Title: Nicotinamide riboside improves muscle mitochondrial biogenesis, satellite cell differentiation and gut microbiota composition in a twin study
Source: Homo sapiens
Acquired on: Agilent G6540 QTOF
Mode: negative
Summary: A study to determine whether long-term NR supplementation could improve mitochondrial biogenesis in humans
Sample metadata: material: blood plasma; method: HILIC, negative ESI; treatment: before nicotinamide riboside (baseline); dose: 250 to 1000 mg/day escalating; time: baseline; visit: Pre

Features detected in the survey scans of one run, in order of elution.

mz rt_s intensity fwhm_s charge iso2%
558.993 103 9.8e2 18 - -
556.996 103 8.5e2 29 - -
529.003 103 8.0e2 8 - -
641.001 104 1.1e3 26 - -
454.993 104 8.8e2 11 - -
539.001 104 8.8e2 12 - -
581.005 104 8.5e2 6 1 -
554.999 105 1.2e3 40 - -
348.994 105 1.0e3 37 - -
897.008 105 8.6e2 13 - -
226.995 105 1.1e3 25 - -
579.001 105 8.7e2 15 - -
466.995 106 1.2e3 9 - -
468.995 106 1.2e3 14 - -
508.991 106 1.0e3 14 - -
292.989 106 8.7e2 20 - -
634.998 106 8.5e2 24 1 -
691.001 106 8.4e2 79 - -
819.006 106 8.1e2 50 - -
314.993 106 1.2e3 6 - -
476.996 106 1.0e3 18 - -
511.003 106 9.3e2 10 - -
593.002 106 9.2e2 12 - -
500.995 107 1.1e3 19 - -
493.002 107 8.6e2 4 - -
662.996 107 8.4e2 5 - -
518.993 108 1.1e3 7 - -
534.999 108 9.9e2 15 - -
488.997 108 9.6e2 27 - -
699.005 108 8.8e2 21 - -
322.997 108 1.1e3 12 - -
499.001 108 1.1e3 10 - -
568.993 108 9.5e2 7 - -
727.001 108 8.8e2 17 - -
436.990 109 1.0e3 7 - -
488.991 109 9.8e2 6 - -
560.998 109 9.7e2 15 - -
526.291 109 9.6e2 6 - -
627.000 109 9.5e2 18 - -
528.996 109 8.7e2 12 - -
452.993 109 8.5e2 7 - -
487.001 109 8.5e2 7 - -
312.990 109 7.9e2 7 - -
456.997 109 1.1e3 10 - -
368.991 109 1.1e3 25 - -
520.998 109 9.5e2 28 - -
711.004 109 9.3e2 19 - -
151.026 109 8.4e2 2 - -
695.007 109 8.4e2 5 - -
789.006 109 8.4e2 23 1 -
717.001 109 8.3e2 34 - -
765.002 109 8.3e2 20 - -
811.005 109 8.2e2 18 - -
402.991 109 8.2e2 4 - -
478.995 110 1.0e3 17 - -
318.989 110 9.7e2 7 - -
364.993 110 9.1e2 9 - -
777.002 110 8.2e2 31 - -
775.006 110 8.2e2 16 - -
448.997 111 1.1e3 15 - -
423.002 111 1.0e3 7 - -
631.001 111 1.0e3 20 - -
550.998 111 9.8e2 9 - -
370.990 111 9.8e2 4 - -
565.000 111 9.2e2 10 - -
286.991 111 8.7e2 15 - -
681.012 111 8.4e2 12 - -
755.003 111 8.3e2 10 - -
544.992 111 7.9e2 10 - -
452.995 111 1.2e3 20 - -
757.005 111 1.0e3 37 - -
543.000 111 1.0e3 17 - -
538.997 111 9.6e2 12 - -
828.998 111 9.3e2 9 - -
410.993 111 8.8e2 17 - -
378.997 111 8.6e2 21 - -
400.995 112 1.1e3 51 - -
429.000 112 1.1e3 4 - -
813.005 112 1.0e3 59 - -
651.003 112 9.9e2 13 - -
552.999 112 9.8e2 22 - -
677.001 112 9.3e2 58 - -
316.994 112 9.0e2 5 - -
663.003 112 9.0e2 16 - -
763.001 112 9.0e2 16 - -
336.991 112 8.9e2 4 - -
366.998 112 8.8e2 4 - -
884.996 112 8.3e2 19 1 76
439.001 112 8.2e2 13 - -
559.002 112 1.2e3 4 - -
342.995 112 1.0e3 4 - -
384.995 112 1.0e3 19 - -
414.996 112 1.0e3 30 - -
354.999 112 1.0e3 7 - -
285.000 112 9.9e2 4 - -
519.000 112 9.9e2 3 - -
456.987 112 9.8e2 5 - -
709.005 112 9.6e2 34 - -
305.000 112 9.5e2 5 - -
685.007 112 9.4e2 9 - -
197.006 112 9.0e2 4 - -
496.998 112 9.0e2 15 - -
584.994 112 8.7e2 7 - -
725.003 112 8.4e2 15 - -
192.991 112 8.3e2 27 - -
442.996 112 8.2e2 6 - -
290.987 112 8.1e2 6 - -
502.997 113 1.1e3 47 - -
331.000 113 1.1e3 12 - -
514.997 113 1.0e3 28 - -
307.001 113 9.0e2 4 - -
793.005 113 8.9e2 65 - -
649.003 113 8.8e2 39 - -
280.986 113 8.6e2 7 - -
652.995 113 8.5e2 23 - -
849.006 113 7.9e2 46 - -
482.996 114 1.2e3 74 - -
566.999 114 1.2e3 59 - -
460.996 114 1.1e3 11 - -
318.984 114 1.1e3 8 - -
510.995 114 1.0e3 17 - -
87.009 114 9.3e2 8 - -
394.993 114 9.2e2 15 - -
759.003 114 9.1e2 19 - -
729.004 114 9.0e2 7 - -
689.008 114 8.3e2 4 - -
572.992 114 8.3e2 5 - -
619.000 114 8.2e2 7 - -
701.008 114 7.9e2 14 - -
340.997 114 1.2e3 7 - -
537.002 114 1.0e3 56 - -
444.993 114 1.0e3 10 - -
256.988 114 9.4e2 29 - -
485.001 114 9.3e2 11 - -
740.990 114 9.1e2 4 - -
745.004 114 8.9e2 29 - -
733.002 114 8.3e2 11 - -
518.996 115 1.0e3 4 - -
352.988 115 1.0e3 9 - -
669.003 115 9.9e2 25 - -
526.995 115 8.7e2 15 - -
298.996 115 8.2e2 17 - -
512.997 116 1.0e3 11 - -
741.002 116 9.3e2 18 - -
657.001 116 9.0e2 12 - -
608.992 116 8.9e2 9 - -
508.997 116 8.5e2 15 - -
659.010 116 8.4e2 7 - -
472.999 116 1.1e3 31 - -
436.994 116 1.0e3 39 - -
250.992 116 1.0e3 29 - -
522.995 116 9.9e2 20 - -
322.990 116 9.9e2 7 - -
520.992 116 9.8e2 6 - -
618.990 116 9.5e2 3 - -
570.990 116 8.8e2 5 - -
843.003 116 8.4e2 32 - -
644.998 117 8.6e2 17 - -
593.000 117 8.3e2 24 - -
341.000 117 1.1e3 9 - -
294.992 117 1.1e3 5 - -
532.997 117 1.1e3 7 - -
416.998 117 1.0e3 22 - -
407.001 117 9.9e2 6 - -
498.996 117 9.4e2 9 - -
426.998 117 9.3e2 4 - -
603.004 117 9.0e2 16 - -
853.011 117 8.9e2 7 - -
666.999 117 8.7e2 14 - -
787.005 117 8.3e2 17 - -
370.999 117 8.2e2 4 - -
613.000 117 8.2e2 20 - -
585.000 118 1.0e3 7 - -
291.004 118 9.6e2 10 - -
492.997 118 9.5e2 19 - -
404.994 118 9.4e2 6 - -
558.998 118 8.6e2 13 - -
608.999 118 8.4e2 26 - -
664.999 119 1.1e3 54 - -
675.001 119 1.1e3 48 - -
801.001 119 8.0e2 13 - -
953.561 119 8.0e2 3 - -
446.996 119 1.1e3 23 - -
412.995 119 1.1e3 21 - -
529.002 119 1.0e3 2 - -
334.994 119 9.6e2 29 - -
531.000 120 9.3e2 12 - -
658.999 121 1.0e3 21 - -
468.996 121 9.5e2 17 - -
294.984 122 1.1e3 4 - -
572.991 122 9.8e2 9 - -
336.990 122 9.7e2 5 - -
320.997 122 8.5e2 25 - -
342.993 122 8.5e2 6 - -
758.996 122 8.0e2 7 - -
274.993 122 1.0e3 10 - -
338.993 122 1.0e3 14 - -
520.993 122 9.1e2 13 - -
242.990 122 8.8e2 9 - -
518.994 122 8.7e2 6 - -
